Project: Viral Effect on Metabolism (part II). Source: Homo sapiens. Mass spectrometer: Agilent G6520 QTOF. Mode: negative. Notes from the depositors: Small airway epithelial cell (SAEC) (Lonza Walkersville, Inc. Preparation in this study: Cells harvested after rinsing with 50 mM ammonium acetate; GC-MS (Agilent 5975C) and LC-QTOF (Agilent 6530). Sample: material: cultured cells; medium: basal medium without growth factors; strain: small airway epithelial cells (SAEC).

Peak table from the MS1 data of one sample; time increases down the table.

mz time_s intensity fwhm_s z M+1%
215.036 1311 8.6e2 27 - -
134.969 1312 9.7e2 9 - -
176.978 1312 8.8e2 18 - -
304.167 1312 8.2e2 6 - -
249.019 1313 1.7e3 21 - -
143.108 1313 1.2e3 29 - -
214.911 1313 1.2e3 10 - -
456.832 1313 8.4e2 33 - -
448.270 1314 9.8e2 15 - -
489.283 1314 9.7e2 27 - -
473.279 1315 1.4e3 53 - -
432.270 1315 9.1e2 13 - -
247.055 1316 1.7e3 6 1 26
271.027 1316 9.0e2 19 - -
370.865 1318 8.3e2 12 - -
609.350 1320 1.1e3 28 - -
565.323 1320 8.1e2 34 - -
461.284 1321 9.8e2 10 - -
476.334 1322 1.7e3 130 - -
134.970 1322 1.4e3 131 - -
263.039 1322 9.3e2 10 - -
272.881 1322 8.3e2 26 - -
419.272 1322 8.0e2 18 - -
549.976 1325 1.9e3 12 - -
209.070 1325 1.2e3 41 - -
205.052 1325 8.5e2 15 - -
591.333 1326 1.1e3 38 - -
227.200 1326 9.4e2 18 - -
583.336 1327 9.0e2 23 - -
253.218 1327 8.9e2 19 - -
338.986 1328 1.0e3 10 - -
263.036 1328 8.6e2 8 - -
188.937 1328 8.3e2 21 - -
297.026 1332 8.7e2 39 - -
318.511 1335 1.3e3 27 - -
518.848 1335 9.7e2 36 - -
288.910 1337 1.5e3 22 - -
412.825 1337 8.5e2 21 - -
304.169 1337 8.1e2 34 - -
264.952 1338 1.4e3 9 - -
167.023 1338 1.1e3 41 - -
248.975 1339 1.3e3 7 - -
263.036 1339 1.1e3 5 - -
175.162 1339 1.1e3 150 - -
176.975 1339 9.4e2 8 - -
276.223 1341 1.1e3 22 - -
417.267 1342 8.0e2 27 - -
337.234 1344 1.4e3 29 - -
253.216 1344 9.6e2 98 - -
271.028 1344 9.2e2 29 - -
168.965 1345 9.8e2 34 - -
247.060 1346 1.8e3 9 - -
449.287 1346 1.7e3 6 - -
255.021 1346 8.1e2 23 - -
275.104 1346 7.9e2 18 - -
475.301 1347 8.6e2 31 - -
254.905 1348 9.9e2 47 - -
312.902 1348 8.5e2 26 - -
176.929 1349 1.7e3 8 - -
248.971 1349 1.3e3 28 - -
288.915 1349 1.2e3 8 - -
448.268 1351 1.0e3 48 - -
318.886 1351 1.0e3 27 - -
132.997 1351 8.1e2 13 - -
434.973 1351 8.0e2 8 - -
176.977 1352 9.1e2 11 - -
214.913 1353 1.5e3 37 - -
198.952 1353 1.3e3 6 - -
288.909 1354 1.2e3 14 - -
450.311 1355 9.9e2 13 - -
461.286 1356 1.2e3 32 - -
583.341 1356 8.2e2 21 - -
311.458 1357 8.1e2 14 - -
601.947 1358 1.1e3 7 - -
391.249 1358 1.0e3 34 - -
216.919 1359 8.3e2 37 - -
249.020 1360 1.6e3 12 - -
132.996 1360 9.5e2 8 - -
275.105 1361 9.1e2 58 - -
197.037 1361 8.9e2 15 - -
214.911 1362 1.5e3 7 - -
168.966 1362 9.5e2 19 - -
338.984 1362 8.8e2 40 - -
476.843 1363 8.4e2 15 - -
227.201 1364 1.2e3 106 - -
284.265 1366 1.2e3 13 - -
294.890 1367 1.3e3 50 - -
473.281 1368 1.2e3 35 - -
119.136 1368 7.8e2 88 - -
214.915 1369 1.4e3 9 - -
337.233 1369 9.3e2 19 - -
272.883 1370 9.3e2 13 - -
132.994 1370 8.7e2 10 - -
473.844 1370 8.1e2 50 - -
254.906 1372 1.2e3 45 - -
204.913 1372 1.1e3 100 - -
345.012 1372 8.0e2 45 - -
116.999 1374 1.3e3 21 - -
765.097 1374 8.7e2 14 - -
198.995 1375 9.7e2 24 - -
448.269 1375 8.7e2 35 - -
608.384 1375 7.9e2 59 - -
358.879 1377 2.0e3 56 1 26
450.310 1377 9.4e2 17 - -
186.979 1378 1.7e3 9 - -
288.916 1378 1.2e3 9 - -
115.076 1378 9.2e2 119 - -
473.847 1379 8.6e2 7 - -
173.078 1381 1.2e3 90 - -
297.026 1381 1.0e3 49 - -
374.852 1381 9.9e2 21 - -
582.369 1381 8.6e2 65 - -
284.267 1382 1.5e3 149 - -
459.307 1382 1.3e3 21 - -
312.983 1383 1.2e3 12 - -
263.036 1383 1.1e3 20 - -
175.162 1384 1.1e3 31 - -
312.903 1384 9.3e2 41 - -
275.107 1385 9.4e2 19 - -
98.952 1386 1.6e3 257 - -
94.981 1386 8.5e2 58 - -
272.938 1386 8.4e2 26 - -
609.349 1387 1.2e3 180 - -
432.263 1388 9.5e2 76 - -
354.852 1388 8.3e2 10 - -
132.997 1389 9.4e2 23 - -
338.987 1389 8.9e2 9 - -
463.292 1389 8.3e2 25 - -
270.932 1389 8.3e2 9 - -
330.997 1390 9.0e2 26 - -
176.974 1390 8.5e2 24 - -
330.993 1391 9.0e2 8 - -
241.216 1391 8.8e2 25 - -
318.512 1392 1.2e3 25 - -
599.375 1392 9.0e2 70 - -
192.071 1392 8.2e2 17 - -
123.034 1392 7.8e2 28 - -
380.904 1393 1.2e3 8 - -
439.874 1394 1.2e3 139 - -
271.024 1394 1.2e3 4 - -
591.335 1394 9.6e2 131 - -
249.023 1395 1.6e3 49 - -
116.998 1396 1.1e3 7 - -
255.024 1397 9.7e2 38 - -
379.909 1397 9.4e2 20 - -
415.872 1397 8.0e2 43 - -
314.890 1397 7.9e2 12 - -
450.314 1398 1.2e3 17 - -
330.998 1399 7.9e2 4 - -
304.170 1401 9.3e2 48 - -
255.022 1401 8.0e2 9 - -
461.291 1402 1.1e3 18 - -
216.920 1402 8.6e2 16 - -
579.815 1403 7.9e2 18 - -
338.989 1404 8.0e2 12 - -
318.148 1405 8.9e2 23 - -
337.234 1406 9.3e2 26 - -
198.997 1407 9.8e2 16 - -
116.999 1407 9.6e2 9 - -
374.853 1407 8.6e2 18 - -
260.918 1408 1.6e3 101 - -
450.311 1408 8.8e2 7 - -
380.902 1409 1.6e3 291 - -
325.021 1409 9.8e2 51 - -
263.040 1409 9.8e2 29 - -
254.904 1410 1.2e3 42 - -
253.070 1411 1.2e3 30 - -
312.902 1411 1.1e3 74 - -
192.069 1411 1.1e3 56 - -
535.808 1411 1.0e3 51 - -
134.972 1412 1.2e3 8 - -
441.870 1413 1.1e3 91 - -
304.170 1413 8.1e2 30 - -
134.969 1414 1.5e3 14 - -
271.079 1414 8.5e2 9 - -
288.910 1415 1.6e3 37 - -
132.997 1415 8.7e2 19 - -
435.288 1416 1.0e3 9 - -
475.302 1416 8.4e2 17 - -
198.954 1417 1.8e3 79 - -
370.865 1417 1.4e3 10 - -
473.841 1417 1.1e3 16 - -
272.936 1417 9.3e2 27 - -
196.993 1417 9.1e2 25 - -
518.847 1418 2.0e3 211 - -
592.330 1418 7.9e2 108 - -
337.234 1419 1.1e3 54 - -
270.932 1420 9.6e2 23 - -
358.879 1422 2.0e3 207 - -
198.995 1422 1.0e3 11 - -
391.247 1422 8.9e2 27 - -
248.975 1423 1.3e3 8 - -
423.277 1423 9.6e2 11 - -
448.269 1423 9.3e2 43 - -
255.021 1424 9.3e2 18 - -
196.904 1425 1.3e3 58 - -
288.914 1426 1.2e3 14 - -
272.885 1426 9.9e2 20 - -
176.974 1426 8.4e2 10 - -
297.025 1427 7.9e2 6 - -
121.130 1428 1.3e3 23 - -
450.310 1428 9.6e2 8 - -
263.040 1429 9.7e2 16 - -
461.286 1429 9.4e2 32 - -
202.054 1429 7.9e2 48 - -
249.022 1431 1.9e3 21 - -
209.069 1431 1.3e3 96 - -
288.908 1432 1.6e3 7 - -
423.274 1433 9.9e2 15 1 39
345.012 1434 1.0e3 77 - -
415.872 1434 8.5e2 148 - -
254.905 1435 1.3e3 46 - -
276.223 1436 9.9e2 78 - -
374.851 1436 9.3e2 12 - -
364.238 1436 9.1e2 72 - -
168.964 1437 1.3e3 18 - -
272.881 1437 9.8e2 77 - -
463.287 1439 7.9e2 10 - -
253.068 1440 1.2e3 28 - -
195.031 1440 9.2e2 17 - -
216.920 1440 8.2e2 22 - -
199.000 1441 1.0e3 20 - -
552.816 1441 1.0e3 28 - -
475.299 1442 7.9e2 23 - -
255.023 1443 8.5e2 15 - -
356.993 1444 2.0e3 273 - -
196.908 1444 1.4e3 8 - -
434.967 1444 1.1e3 8 - -
519.847 1444 1.0e3 95 - -
196.993 1444 8.5e2 14 - -
288.911 1445 1.6e3 14 - -
338.981 1445 7.9e2 18 - -
198.954 1446 1.6e3 160 - -
450.314 1446 8.1e2 19 - -
391.246 1446 8.0e2 38 - -
365.253 1447 9.2e2 7 - -
202.053 1447 7.9e2 12 - -
270.881 1448 1.7e3 177 - -
198.996 1448 1.0e3 13 - -
304.170 1448 8.3e2 46 - -
908.053 1449 9.5e2 193 - -
176.933 1450 2.0e3 13 - -
473.280 1450 1.1e3 96 - -
458.828 1450 9.3e2 29 - -
271.076 1450 8.2e2 8 - -
374.857 1450 7.9e2 9 - -
398.864 1451 1.9e3 19 - -
195.034 1451 1.0e3 14 - -
500.838 1452 1.4e3 153 - -
270.940 1452 8.0e2 5 - -
174.059 1453 1.9e3 277 - -
241.220 1453 1.0e3 13 - -
94.981 1453 9.3e2 54 - -
196.994 1453 8.4e2 12 - -
260.919 1454 1.6e3 38 - -
435.283 1454 1.2e3 40 - -
263.037 1455 1.1e3 14 - -
354.855 1455 9.9e2 68 - -
432.261 1455 8.1e2 9 - -
132.998 1457 9.7e2 74 - -
168.967 1457 8.8e2 12 - -
114.926 1458 1.2e3 203 - -
441.869 1458 1.0e3 63 - -
276.930 1458 9.4e2 38 - -
552.817 1458 8.3e2 25 - -
271.031 1459 1.3e3 10 - -
176.978 1459 1.1e3 22 - -
318.887 1462 1.6e3 107 - -
345.013 1462 1.1e3 15 - -
435.290 1462 1.1e3 7 - -
121.129 1463 1.3e3 174 - -
214.914 1464 1.8e3 108 - -
517.852 1464 1.0e3 92 - -
199.000 1465 1.1e3 8 - -
196.933 1465 9.4e2 6 - -
134.969 1466 1.7e3 8 - -
272.935 1466 8.5e2 26 - -
202.055 1466 8.5e2 28 - -
198.997 1467 1.2e3 36 - -
138.978 1469 8.0e2 19 - -
439.875 1470 1.3e3 119 - -
430.834 1470 1.1e3 92 - -
457.831 1470 8.8e2 101 - -
271.026 1471 1.6e3 81 - -
311.902 1471 1.0e3 76 - -
196.904 1472 1.4e3 24 - -
196.996 1472 1.0e3 7 - -
591.331 1472 1.0e3 12 - -
325.022 1473 8.9e2 28 - -
132.995 1473 8.4e2 22 - -
253.073 1474 8.9e2 7 - -
473.844 1476 1.7e3 218 - -
270.933 1476 1.0e3 22 - -
442.868 1476 8.9e2 207 - -
461.290 1476 8.7e2 45 - -
458.831 1477 9.2e2 41 - -
475.299 1478 8.3e2 44 - -
345.011 1479 9.8e2 19 - -
416.872 1479 8.6e2 40 - -
195.031 1481 1.0e3 15 - -
582.367 1481 9.6e2 51 - -
122.968 1482 1.6e3 216 - -
459.311 1482 1.4e3 117 - -
134.969 1482 1.3e3 8 - -
263.040 1482 1.1e3 18 - -
191.020 1482 1.0e3 15 - -
476.328 1483 9.9e2 6 - -
119.136 1483 7.9e2 29 - -
450.314 1484 8.3e2 12 - -
165.136 1485 1.1e3 8 - -
254.959 1485 1.0e3 8 - -
204.913 1485 9.9e2 60 - -
1041.040 1485 8.2e2 224 - -
330.996 1486 1.1e3 90 - -
241.217 1486 9.5e2 70 - -
517.850 1486 9.1e2 85 - -
413.860 1486 8.2e2 7 - -
535.808 1487 1.0e3 98 - -
255.023 1487 9.9e2 58 - -
284.270 1488 1.1e3 12 - -
552.820 1488 8.6e2 20 - -
254.953 1488 7.9e2 31 - -
271.080 1491 8.8e2 15 - -
908.052 1493 9.4e2 128 - -
345.013 1494 1.0e3 9 - -
450.308 1494 9.1e2 8 - -
318.262 1494 8.8e2 45 - -
196.907 1495 1.2e3 13 - -
337.234 1495 1.1e3 59 - -
276.222 1495 9.6e2 100 - -
432.265 1496 1.1e3 139 - -
227.201 1496 1.1e3 101 - -
298.914 1496 8.1e2 19 - -
330.995 1498 1.1e3 22 - -
176.974 1498 9.5e2 9 - -
286.048 1499 8.4e2 33 - -
456.831 1500 2.1e3 224 - -
249.026 1500 1.7e3 10 - -
297.027 1501 9.7e2 30 - -
365.252 1501 9.6e2 12 - -
536.806 1501 9.3e2 95 - -
198.994 1501 9.2e2 8 - -
260.919 1502 1.4e3 39 - -
272.936 1503 8.9e2 25 - -
552.816 1504 1.1e3 66 - -
248.971 1505 1.4e3 5 - -
304.168 1505 8.5e2 21 - -
134.971 1506 1.8e3 142 - -
294.892 1506 1.7e3 16 - -
459.310 1506 1.4e3 65 - -
254.957 1506 8.6e2 7 - -
364.237 1506 8.2e2 37 - -
325.021 1506 7.8e2 24 - -
215.035 1507 9.8e2 40 - -
609.356 1507 9.5e2 19 - -
461.284 1508 1.1e3 7 - -
430.832 1508 1.0e3 24 - -
318.263 1508 1.0e3 9 - -
312.900 1511 1.3e3 53 - -
255.026 1511 8.4e2 7 - -
476.839 1512 1.8e3 218 - -
374.850 1512 8.9e2 16 - -
297.029 1512 8.6e2 6 - -
209.069 1513 1.8e3 42 - -
706.994 1514 8.7e2 168 - -
188.941 1514 8.5e2 6 - -
198.997 1515 1.4e3 40 - -
391.248 1515 7.9e2 12 - -
259.919 1516 1.7e3 9 - -
263.043 1517 8.4e2 7 - -
176.978 1517 8.3e2 27 - -
249.022 1519 1.9e3 76 - -
312.986 1519 1.7e3 122 - -
318.887 1519 1.4e3 50 - -
345.012 1519 1.0e3 47 - -
195.031 1519 9.5e2 12 - -
116.998 1521 9.9e2 6 - -
457.831 1521 9.6e2 65 - -
214.913 1522 2.1e3 84 - -
284.267 1522 1.2e3 25 - -
286.044 1522 8.2e2 18 - -
448.264 1523 9.3e2 33 - -
209.069 1524 1.3e3 19 - -
196.992 1524 1.0e3 75 - -
255.023 1524 9.0e2 11 - -
325.022 1524 8.5e2 19 - -
196.903 1525 1.5e3 8 - -
591.335 1525 1.0e3 77 - -
132.997 1526 9.4e2 49 - -
272.882 1526 9.4e2 92 - -
374.855 1526 7.9e2 11 - -
168.965 1527 1.2e3 37 - -
435.283 1527 1.2e3 21 - -
330.994 1527 1.1e3 7 - -
578.815 1528 1.5e3 179 - -
605.997 1528 9.7e2 243 - -
304.170 1528 8.2e2 47 - -
270.936 1529 9.9e2 32 - -
330.998 1530 1.2e3 43 - -
234.050 1530 8.6e2 10 - -
